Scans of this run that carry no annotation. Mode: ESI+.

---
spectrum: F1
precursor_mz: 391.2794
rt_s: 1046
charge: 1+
mz_values: [71.1052, 133.0180, 149.0347, 161.0151, 166.9826, 177.1012, 195.0796, 215.0977, 223.0148, 261.0654, 279.1092, 285.3338, 331.2997, 335.0244, 373.0999]
intensity_values: [62, 68, 663, 69, 94, 96, 525, 51, 91, 204, 795, 133, 42, 1000, 161]

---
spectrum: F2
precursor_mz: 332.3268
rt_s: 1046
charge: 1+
mz_values: [119.0840, 212.2343, 332.3267]
intensity_values: [1000, 239, 491]

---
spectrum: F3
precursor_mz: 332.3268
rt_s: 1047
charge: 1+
mz_values: [119.0231, 212.1591, 214.2263, 290.3130, 332.3279]
intensity_values: [243, 365, 92, 27, 1000]

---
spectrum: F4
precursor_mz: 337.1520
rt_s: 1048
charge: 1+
mz_values: [93.1199, 133.1450, 163.0777, 177.0210, 185.0595, 197.9669, 203.1271, 221.2418, 225.0603, 241.0793, 257.2190, 259.2903, 260.2480, 263.2964, 275.2965, 277.1588, 277.9758, 279.1415, 281.2372, 283.3096, 291.2964, 293.0352, 294.2016, 301.2104, 309.2713, 315.7482, 319.2300, 323.0807]
intensity_values: [130, 202, 68, 53, 93, 45, 113, 145, 87, 66, 99, 63, 75, 73, 70, 228, 93, 148, 87, 57, 67, 69, 44, 199, 120, 60, 1000, 46]

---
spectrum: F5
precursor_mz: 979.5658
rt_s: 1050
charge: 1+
mz_values: [460.4095, 478.2840, 484.2968, 502.2808, 918.4730, 927.5731, 961.6947]
intensity_values: [101, 582, 128, 1000, 45, 58, 81]

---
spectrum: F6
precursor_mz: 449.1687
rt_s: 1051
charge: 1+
mz_values: [112.9983, 147.1147, 148.1180, 149.1213, 161.1299, 165.0287, 177.0286, 178.0316, 179.0329, 189.1587, 216.1426, 223.0484, 224.0519, 225.0535, 240.9998, 243.0056, 259.0093, 260.0125, 261.0138, 279.1093, 280.1138, 281.1163, 335.0348, 336.0425, 337.0446, 392.1043, 393.1077, 449.1686]
intensity_values: [13, 67, 40, 20, 8, 13, 35, 18, 14, 6, 6, 23, 20, 20, 6, 7, 118, 87, 123, 6, 9, 10, 6, 14, 19, 28, 61, 1000]

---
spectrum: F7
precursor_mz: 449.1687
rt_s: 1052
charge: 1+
mz_values: [146.9516, 242.9553, 261.0541, 279.0014, 281.1395, 335.1280, 336.1590, 337.1677, 392.1947, 393.0772, 417.1675, 431.3945]
intensity_values: [84, 1000, 79, 40, 68, 75, 71, 235, 157, 479, 278, 59]

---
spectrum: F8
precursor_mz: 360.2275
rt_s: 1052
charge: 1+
mz_values: [101.9323, 119.0840, 231.2630, 237.2695, 240.2650, 304.9404, 318.8445, 320.8502, 342.2455]
intensity_values: [73, 1000, 113, 79, 313, 330, 109, 868, 100]

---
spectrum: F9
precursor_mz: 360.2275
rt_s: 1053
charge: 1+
mz_values: [157.0325, 164.0965, 183.9572, 207.0964, 218.2071, 221.2287, 227.2123, 229.0557, 234.0960, 235.1026, 240.9519, 251.0534, 276.6990, 282.1247, 289.3437, 300.2014, 302.3647, 304.2568, 307.1823, 315.2324, 316.1642, 318.2214, 323.2019, 325.2180, 330.1891, 342.2419, 343.2324, 344.0192]
intensity_values: [79, 83, 122, 122, 107, 124, 83, 92, 126, 131, 250, 157, 90, 303, 92, 316, 77, 192, 108, 345, 81, 154, 112, 274, 122, 1000, 663, 171]

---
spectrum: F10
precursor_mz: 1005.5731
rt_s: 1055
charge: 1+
mz_values: [361.2958, 362.3548, 484.4784, 485.2858, 486.2856, 502.3267, 503.3370, 504.3358, 506.0179, 677.5809, 680.8475, 721.3478, 787.4232, 904.7828, 920.5845, 942.6344, 943.6924, 944.5277, 945.6405, 946.6967, 947.5541, 960.6327, 961.5776, 962.7411, 963.6896, 974.7201, 976.6066, 987.5576]
intensity_values: [109, 216, 52, 231, 50, 701, 1000, 532, 70, 50, 54, 67, 94, 54, 63, 70, 54, 150, 104, 57, 51, 53, 63, 57, 76, 53, 50, 123]

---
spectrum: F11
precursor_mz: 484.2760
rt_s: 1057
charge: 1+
mz_values: [269.1504, 287.2631, 330.3510, 397.3577, 423.2702, 440.1547, 441.2184, 465.5147, 466.3601, 467.3064, 484.2796]
intensity_values: [131, 273, 73, 57, 46, 52, 1000, 97, 311, 372, 491]

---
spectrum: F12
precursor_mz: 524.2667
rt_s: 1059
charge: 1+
mz_values: [339.2705, 463.2345, 481.2574, 506.2810]
intensity_values: [114, 1000, 798, 448]

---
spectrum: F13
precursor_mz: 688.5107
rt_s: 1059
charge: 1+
mz_values: [97.0999, 117.0894, 131.0685, 133.0841, 177.1095, 257.2439]
intensity_values: [56, 127, 53, 1000, 287, 41]

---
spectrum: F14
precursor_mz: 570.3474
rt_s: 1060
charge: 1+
mz_values: [104.1056, 133.0841, 184.0705, 552.3364, 570.3462]
intensity_values: [495, 63, 1000, 88, 123]

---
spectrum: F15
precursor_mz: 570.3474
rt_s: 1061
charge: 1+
mz_values: [184.0001, 552.3539, 553.4341]
intensity_values: [207, 1000, 525]

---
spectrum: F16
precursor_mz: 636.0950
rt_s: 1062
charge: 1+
mz_values: [500.3667, 573.2698, 575.3270, 577.7984, 590.4289, 592.2346, 601.2308, 617.6075, 618.5986, 619.2346]
intensity_values: [92, 79, 115, 73, 59, 40, 420, 99, 795, 1000]

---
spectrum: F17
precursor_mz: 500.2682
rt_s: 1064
mz_values: [439.2157, 457.2261, 500.2673]
intensity_values: [145, 1000, 211]

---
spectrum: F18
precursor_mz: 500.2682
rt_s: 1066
mz_values: [439.2484, 457.2326, 482.2532]
intensity_values: [1000, 819, 171]

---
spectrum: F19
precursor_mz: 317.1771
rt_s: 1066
mz_values: [91.0531, 92.0564, 117.0683, 118.0717, 119.0750]
intensity_values: [127, 99, 930, 1000, 283]

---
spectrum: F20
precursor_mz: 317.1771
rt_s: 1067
mz_values: [117.0247, 118.0269, 119.0958, 193.1262, 194.0885, 195.0902, 196.0204, 197.1003, 299.1161]
intensity_values: [816, 1000, 246, 94, 214, 193, 104, 50, 241]

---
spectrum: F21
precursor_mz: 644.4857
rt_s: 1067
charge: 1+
mz_values: [97.0999, 111.1155, 117.0894, 131.0685, 133.0841, 177.1095]
intensity_values: [48, 46, 116, 40, 1000, 259]

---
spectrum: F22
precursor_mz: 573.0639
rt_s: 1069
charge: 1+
mz_values: [104.1056, 105.1089, 109.0634, 127.0738, 133.0839, 167.9773, 184.0705, 185.0740, 185.9876, 186.0753, 511.2118, 529.2131, 554.3447, 573.0613]
intensity_values: [467, 146, 287, 46, 133, 96, 1000, 394, 54, 206, 98, 46, 94, 127]

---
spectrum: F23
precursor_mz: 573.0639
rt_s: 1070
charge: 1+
mz_values: [183.9975, 261.0387, 313.2889, 383.2453, 426.2270, 428.3041, 499.2828, 511.3234, 512.3515, 513.2127, 524.3149, 529.1047, 537.5329, 552.3929, 554.3821, 555.4047, 556.4749, 564.0763, 564.6850]
intensity_values: [144, 54, 48, 51, 63, 51, 73, 121, 67, 58, 41, 40, 57, 78, 1000, 792, 231, 112, 45]

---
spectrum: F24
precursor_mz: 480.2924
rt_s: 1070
mz_values: [104.1055, 117.0082, 124.9978, 184.0704, 296.2907, 297.2940, 337.2691, 338.2718, 339.2748]
intensity_values: [1000, 44, 55, 252, 52, 63, 186, 117, 620]

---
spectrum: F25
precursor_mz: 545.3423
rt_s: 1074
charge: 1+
mz_values: [184.0207, 441.2288, 459.3597, 485.2679, 486.2048, 528.3624, 529.3856]
intensity_values: [770, 107, 100, 446, 47, 1000, 806]

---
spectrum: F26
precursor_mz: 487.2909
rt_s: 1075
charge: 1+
mz_values: [319.1048, 375.1667, 431.2281]
intensity_values: [189, 1000, 177]

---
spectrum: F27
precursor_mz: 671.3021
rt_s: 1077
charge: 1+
mz_values: [597.2338, 615.2915, 652.6203, 653.3008]
intensity_values: [218, 106, 42, 1000]

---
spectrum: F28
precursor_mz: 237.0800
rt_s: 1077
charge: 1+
mz_values: [116.9665, 133.0631, 134.9768, 195.0333, 237.0803]
intensity_values: [795, 45, 103, 1000, 63]

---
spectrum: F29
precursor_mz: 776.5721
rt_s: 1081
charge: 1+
mz_values: [184.0455, 390.1837, 393.9430, 455.0346, 458.0353, 498.3701, 506.3766, 518.6895, 574.1947, 577.6317, 591.6418, 600.4705, 614.2453, 654.7158, 688.6475, 691.5050, 697.5356, 699.2567, 715.3701, 716.0514, 718.5050, 733.2101, 734.5856, 745.5790, 746.3352, 758.6169, 759.5907, 776.5686]
intensity_values: [87, 74, 57, 47, 49, 58, 86, 44, 61, 64, 1000, 43, 118, 77, 60, 89, 71, 45, 60, 66, 84, 56, 44, 111, 127, 242, 327, 204]

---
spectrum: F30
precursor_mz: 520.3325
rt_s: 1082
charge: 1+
mz_values: [104.1057, 184.0706, 502.3216, 520.3318]
intensity_values: [496, 1000, 94, 177]

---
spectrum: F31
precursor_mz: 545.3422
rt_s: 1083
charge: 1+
mz_values: [104.1056, 105.1092, 184.0706, 185.0740, 207.0502, 527.3234, 545.3363]
intensity_values: [480, 58, 1000, 214, 93, 64, 200]

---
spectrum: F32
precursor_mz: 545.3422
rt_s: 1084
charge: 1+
mz_values: [184.0759, 207.0766, 441.2770, 459.3277, 485.1863, 486.4079, 489.1778, 502.2135, 526.3316, 527.3575, 528.3947]
intensity_values: [161, 44, 98, 93, 660, 48, 41, 46, 180, 1000, 116]

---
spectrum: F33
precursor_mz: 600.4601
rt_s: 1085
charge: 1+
mz_values: [97.0999, 117.0893, 133.0840, 177.1095]
intensity_values: [45, 112, 1000, 210]

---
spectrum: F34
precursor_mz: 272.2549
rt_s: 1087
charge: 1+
mz_values: [254.2465, 255.2101]
intensity_values: [168, 1000]

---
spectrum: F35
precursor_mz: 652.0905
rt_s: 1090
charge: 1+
mz_values: [115.0739, 133.0839, 143.0682, 171.0631, 184.0704, 547.0512, 634.7283]
intensity_values: [348, 64, 1000, 223, 365, 93, 42]

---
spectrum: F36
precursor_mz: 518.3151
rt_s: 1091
mz_values: [146.9797, 313.2695, 459.2420, 518.3129]
intensity_values: [728, 414, 1000, 307]

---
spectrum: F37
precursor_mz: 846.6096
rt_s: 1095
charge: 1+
mz_values: [562.0853, 564.2545, 661.6619, 743.2560, 759.6136, 761.3098, 762.2979, 786.4828, 787.4827, 803.6564, 815.5648, 828.5994]
intensity_values: [60, 57, 1000, 43, 56, 64, 44, 74, 79, 61, 65, 313]

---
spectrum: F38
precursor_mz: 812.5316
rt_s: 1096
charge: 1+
mz_values: [207.9010, 381.6743, 499.2910, 500.3555, 528.5308, 605.6538, 626.5676, 627.5972, 642.4183, 645.6105, 714.6243, 725.5929, 727.1520, 753.6053, 754.5769, 767.3273, 768.5306, 794.2811, 795.4297]
intensity_values: [647, 62, 78, 54, 59, 676, 47, 546, 50, 111, 423, 1000, 127, 41, 51, 48, 96, 133, 70]

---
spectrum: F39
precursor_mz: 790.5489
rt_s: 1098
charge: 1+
mz_values: [591.3382, 605.6818, 772.9075, 773.6665, 790.5404]
intensity_values: [273, 1000, 161, 208, 123]

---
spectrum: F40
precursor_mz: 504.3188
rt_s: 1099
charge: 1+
mz_values: [363.2640, 486.4213, 487.2755]
intensity_values: [391, 154, 1000]

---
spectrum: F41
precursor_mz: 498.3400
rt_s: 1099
mz_values: [104.1058, 184.0708, 185.0744, 186.0750, 365.0159, 498.3387]
intensity_values: [57, 1000, 412, 320, 47, 65]

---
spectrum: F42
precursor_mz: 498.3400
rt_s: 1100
mz_values: [183.9841, 184.9905, 185.9857, 478.3690, 480.3355, 481.4640]
intensity_values: [666, 303, 236, 41, 1000, 55]

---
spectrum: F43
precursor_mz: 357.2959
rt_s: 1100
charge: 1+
mz_values: [91.0531, 105.0321, 115.0375, 117.0682, 131.0839, 133.0481, 133.0627, 217.0969, 219.1130, 227.9222, 237.1245, 267.9640, 279.9561, 287.0027, 316.8538, 326.8488, 339.2257]
intensity_values: [95, 141, 520, 134, 81, 43, 43, 65, 106, 145, 83, 352, 42, 95, 1000, 206, 75]

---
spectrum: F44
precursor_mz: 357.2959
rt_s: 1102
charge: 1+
mz_values: [114.9888, 133.0733, 216.9681, 227.1688, 237.1812, 245.1152, 251.0856, 339.2403, 340.2541, 348.6505]
intensity_values: [350, 138, 48, 92, 62, 1000, 52, 456, 70, 88]

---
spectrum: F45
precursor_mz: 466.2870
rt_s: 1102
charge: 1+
mz_values: [104.1056, 124.9981, 155.0082, 181.0233, 184.0705, 240.0958, 294.2748, 325.2692]
intensity_values: [269, 58, 43, 102, 169, 101, 90, 1000]

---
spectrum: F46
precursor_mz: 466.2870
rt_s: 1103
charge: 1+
mz_values: [325.2131, 405.2888, 448.2351, 449.3630]
intensity_values: [267, 45, 1000, 143]

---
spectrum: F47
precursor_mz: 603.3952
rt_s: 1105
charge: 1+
mz_values: [95.0841, 109.0998, 121.0994, 146.9796, 203.0051, 262.0770, 313.2696, 459.2418, 518.3133]
intensity_values: [110, 49, 52, 329, 50, 85, 164, 1000, 695]

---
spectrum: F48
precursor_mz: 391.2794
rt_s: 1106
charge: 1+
mz_values: [149.0212, 161.0339, 167.0315, 179.0442, 335.0398]
intensity_values: [1000, 231, 84, 75, 100]

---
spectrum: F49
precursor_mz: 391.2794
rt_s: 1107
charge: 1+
mz_values: [113.1204, 149.0056, 167.0193, 261.0988, 279.1007, 335.0522, 373.2297]
intensity_values: [301, 853, 165, 238, 1000, 125, 179]

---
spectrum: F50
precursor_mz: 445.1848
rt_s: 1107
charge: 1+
mz_values: [111.0192, 121.0996, 147.1148, 156.9795, 159.0783, 175.0498, 177.0650, 193.0385, 197.1301, 205.0385, 213.1607, 215.1399, 223.0486, 241.0593, 241.1913, 243.1712, 257.0305, 271.2019, 279.1107, 281.1273, 297.1208, 333.0606, 335.1726, 353.1828, 389.1225, 445.1841]
intensity_values: [15, 9, 9, 8, 32, 12, 9, 20, 10, 5, 25, 75, 102, 12, 12, 22, 33, 121, 116, 6, 18, 59, 57, 5, 134, 1000]

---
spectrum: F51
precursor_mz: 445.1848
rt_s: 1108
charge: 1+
mz_values: [215.0685, 223.0385, 241.1322, 243.1477, 271.1754, 279.1634, 333.1072, 335.1624, 353.1866, 389.1125, 427.1134]
intensity_values: [153, 43, 241, 42, 380, 152, 183, 673, 81, 1000, 42]

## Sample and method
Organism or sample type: Homo sapiens
Instrument: LTQ Orbitrap Velos
This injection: extract: MPLEx chloroform/methanol, organic phase (lipids); time: 7 h; strain: Calu-3; method: lipidomics LC-MS/MS, positive mode, C18 column, LTQ Orbitrap Velos; material: cultured lung cells, lipid extract; treatment: pandemic H1N1 influenza virus (Cal04)
Study: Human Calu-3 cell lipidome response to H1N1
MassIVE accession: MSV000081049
